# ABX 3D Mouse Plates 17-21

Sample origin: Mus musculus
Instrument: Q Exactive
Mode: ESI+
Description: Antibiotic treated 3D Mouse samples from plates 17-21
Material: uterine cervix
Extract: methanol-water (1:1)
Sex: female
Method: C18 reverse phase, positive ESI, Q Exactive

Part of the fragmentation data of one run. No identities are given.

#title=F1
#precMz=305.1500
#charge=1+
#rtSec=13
84.081  0.03
106.950  0.18
122.924  1.00
166.136  0.03
169.985  0.25
191.076  0.42
237.031  0.04
237.069  0.53
238.072  0.04
258.963  0.04
275.784  0.02

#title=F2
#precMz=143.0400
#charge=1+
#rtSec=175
59.931  0.07
60.958  0.05
60.987  0.03
61.928  0.03
78.997  0.05
84.960  0.35
97.008  0.22
100.957  0.03
102.013  0.10
102.970  0.05
116.972  0.04
118.967  0.34
119.968  0.06
120.023  1.00
120.965  0.14

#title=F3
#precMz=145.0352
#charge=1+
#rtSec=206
62.929  0.06
78.997  0.03
84.960  0.11
97.008  0.07
103.955  0.03
104.008  0.03
120.965  0.05
121.966  0.30
122.019  1.00
126.955  0.03
145.035  0.03

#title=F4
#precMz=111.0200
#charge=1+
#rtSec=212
55.055  0.03
55.935  0.19
68.963  0.02
69.070  0.02
69.934  0.41
70.942  0.46
70.958  1.00
72.937  0.04
77.999  0.03
87.004  0.40
88.004  0.94
88.952  0.20
88.968  0.36
89.002  0.20
93.070  0.02
97.009  0.58
98.007  0.07
106.015  0.02
106.963  0.03

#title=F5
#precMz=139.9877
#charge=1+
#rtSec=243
56.965  0.38
57.935  0.20
72.937  0.03
74.097  0.32
97.991  0.03
98.961  0.09
98.984  0.05
114.089  0.03
116.972  1.00
139.987  0.03

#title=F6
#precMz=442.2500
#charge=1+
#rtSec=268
55.020  0.05
60.074  0.05
70.930  0.06
83.949  0.07
96.018  0.28
97.026  0.27
113.021  0.08
156.039  0.34
169.047  1.00
171.100  0.06
183.062  0.13
188.030  0.12
221.115  0.12
222.119  0.10
241.105  0.08
269.136  0.12
325.163  0.11
330.166  0.09
353.157  0.49
355.174  0.25
367.170  0.46
368.178  0.12
381.190  0.07
442.246  0.33

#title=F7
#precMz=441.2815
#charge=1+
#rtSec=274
96.018  0.04
97.026  0.04
101.047  0.01
130.843  0.01
156.039  0.04
169.047  0.11
183.063  0.03
188.029  0.04
211.094  0.01
221.114  0.01
241.104  0.01
255.121  0.04
269.135  0.10
295.152  0.01
323.146  0.21
324.151  0.01
335.145  0.01
353.157  0.13
367.172  0.03
423.233  0.01
441.284  1.00

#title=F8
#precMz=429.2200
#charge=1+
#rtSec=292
99.912  0.06
144.980  0.06
214.065  0.06
218.206  0.06
276.232  0.13
343.141  0.06
362.228  0.07
368.278  0.18
369.284  0.07
410.292  0.07
413.959  0.06
429.225  1.00

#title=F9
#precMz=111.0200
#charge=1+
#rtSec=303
55.055  0.03
55.935  0.03
69.934  0.08
70.942  0.29
70.958  0.24
72.937  0.05
77.999  0.12
87.004  1.00
88.004  0.50
88.952  0.11
88.968  0.10
89.002  0.07
96.009  0.08
97.009  0.27
98.007  0.03

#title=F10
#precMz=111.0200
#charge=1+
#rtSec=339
55.055  0.05
68.058  0.03
69.934  0.05
70.942  0.19
70.958  0.17
72.937  0.05
77.999  0.13
87.004  1.00
88.004  0.47
88.952  0.05
88.968  0.06
89.002  0.08
90.948  0.04
93.070  0.03
96.009  0.10
97.009  0.25
98.007  0.04

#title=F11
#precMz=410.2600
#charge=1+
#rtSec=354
66.977  0.05
96.018  0.12
137.039  0.07
169.047  0.32
183.061  0.07
269.136  0.09
282.062  0.07
321.171  0.08
335.182  1.00
336.185  0.57
410.257  0.60

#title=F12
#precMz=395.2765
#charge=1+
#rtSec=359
63.934  0.03
108.913  0.03
157.990  0.03
190.222  0.03
395.275  1.00

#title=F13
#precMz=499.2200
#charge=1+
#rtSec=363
86.096  0.13
90.912  0.07
184.073  1.00
185.077  0.53
186.078  0.31
333.174  0.51
342.225  0.06
347.315  0.06
349.808  0.06
351.184  0.62
490.992  0.07

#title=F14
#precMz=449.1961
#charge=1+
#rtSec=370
78.067  0.07
79.981  0.06
136.931  0.42
138.870  0.07
154.942  0.42
172.952  0.80
180.115  0.08
190.962  0.12
210.968  0.40
228.979  0.37
310.019  0.08
449.196  1.00

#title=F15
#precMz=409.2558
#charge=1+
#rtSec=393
69.904  0.04
96.018  0.06
97.036  0.04
169.047  0.05
189.005  0.05
269.135  0.18
321.165  0.29
409.254  1.00

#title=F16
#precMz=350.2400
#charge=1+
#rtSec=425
91.055  0.10
95.086  0.11
175.087  0.12
223.067  0.11
350.236  1.00

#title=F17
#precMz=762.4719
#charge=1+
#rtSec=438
102.137  0.02
184.073  0.11
238.066  0.02
333.150  0.03
334.159  0.25
335.166  1.00
336.170  0.09
337.273  0.09
351.138  0.02
378.184  0.02
412.984  0.02
576.573  0.02
698.686  0.02

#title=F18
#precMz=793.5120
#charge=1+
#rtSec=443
61.004  0.02
127.145  0.02
184.073  0.05
250.958  0.03
319.193  1.00
320.198  0.05
337.204  0.78
338.208  0.05
393.232  0.39
439.234  0.03
629.135  0.03

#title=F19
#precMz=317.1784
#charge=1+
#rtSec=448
56.965  0.05
60.075  0.04
231.173  0.06
317.178  1.00

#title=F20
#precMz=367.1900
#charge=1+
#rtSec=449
116.972  0.46
116.984  0.33
131.000  0.08
140.001  0.08
143.000  0.13
145.016  0.24
157.016  0.16
158.995  0.30
170.995  0.22
173.010  0.69
174.990  0.57
177.005  0.39
181.052  0.07
183.067  0.04
185.011  0.16
187.026  0.20
189.005  0.64
191.020  0.15
199.026  0.07
201.043  0.04
203.021  0.08
213.041  0.04
285.136  0.19
302.149  0.08
303.146  1.00
321.157  0.69
326.162  0.14
339.166  0.07

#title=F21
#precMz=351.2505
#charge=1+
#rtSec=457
67.055  0.04
81.070  0.04
131.000  0.13
143.000  0.05
157.016  0.05
167.037  0.04
170.994  0.14
171.030  0.04
174.989  0.24
181.052  0.07
185.011  0.35
189.005  0.49
195.067  0.04
199.026  0.17
203.020  0.33
209.083  0.05
213.041  0.09
217.038  0.05
227.058  0.04
235.130  1.00
307.133  0.06
308.138  0.07
309.151  0.24
310.152  0.24
311.151  0.31
327.162  0.20
328.164  0.16
351.250  0.23

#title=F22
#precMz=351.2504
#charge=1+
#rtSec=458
131.000  0.16
143.000  0.14
145.016  0.07
157.015  0.11
167.037  0.11
170.995  0.24
171.032  0.09
174.990  0.44
181.052  0.13
185.010  0.48
189.005  1.00
195.068  0.07
199.026  0.28
203.021  0.54
209.084  0.10
213.041  0.15
217.036  0.11
227.057  0.06
235.130  0.41
236.133  0.09
269.105  0.07
307.121  0.06
309.135  0.23
310.152  0.07
311.151  0.46
328.164  0.06
329.162  0.10
351.249  0.07

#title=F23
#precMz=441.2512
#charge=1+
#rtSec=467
127.130  0.03
235.256  0.04
304.230  0.04
321.210  0.64
322.212  0.05
339.220  1.00
340.223  0.06
357.231  0.06
395.245  0.13

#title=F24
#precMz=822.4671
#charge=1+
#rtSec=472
52.030  0.02
52.931  0.02
62.982  0.05
88.997  0.21
95.085  0.03
163.090  0.03
184.073  0.16
190.004  0.03
327.227  1.00
328.229  0.09
430.176  0.14
460.180  0.03
472.490  0.03
592.511  0.03
691.354  0.03

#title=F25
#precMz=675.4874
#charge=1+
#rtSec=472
53.923  0.06
63.035  0.06
308.952  0.07
319.194  1.00
321.210  0.35
337.205  0.90
339.219  0.64

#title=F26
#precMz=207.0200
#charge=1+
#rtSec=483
113.964  0.02
115.964  1.00
116.972  0.05
133.974  0.28
156.991  0.04
165.991  0.07
184.001  0.11

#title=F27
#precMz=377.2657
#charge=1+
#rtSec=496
90.948  0.05
184.073  0.03
249.873  0.04
333.149  0.08
334.161  0.07
335.164  0.42
336.184  0.33
337.182  1.00
354.196  0.08
355.193  0.59
377.271  0.43

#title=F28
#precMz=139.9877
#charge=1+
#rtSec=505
57.935  0.20
72.937  0.02
74.097  0.08
98.961  0.09
116.972  1.00
139.988  0.05

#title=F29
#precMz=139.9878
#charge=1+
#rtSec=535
57.935  0.19
72.937  0.04
74.097  0.04
98.961  0.09
113.964  0.02
116.972  1.00
139.988  0.05

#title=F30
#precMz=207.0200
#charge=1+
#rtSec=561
113.964  0.05
115.964  1.00
116.972  0.04
133.974  0.29
156.991  0.05
165.113  0.02
165.991  0.07
184.001  0.11
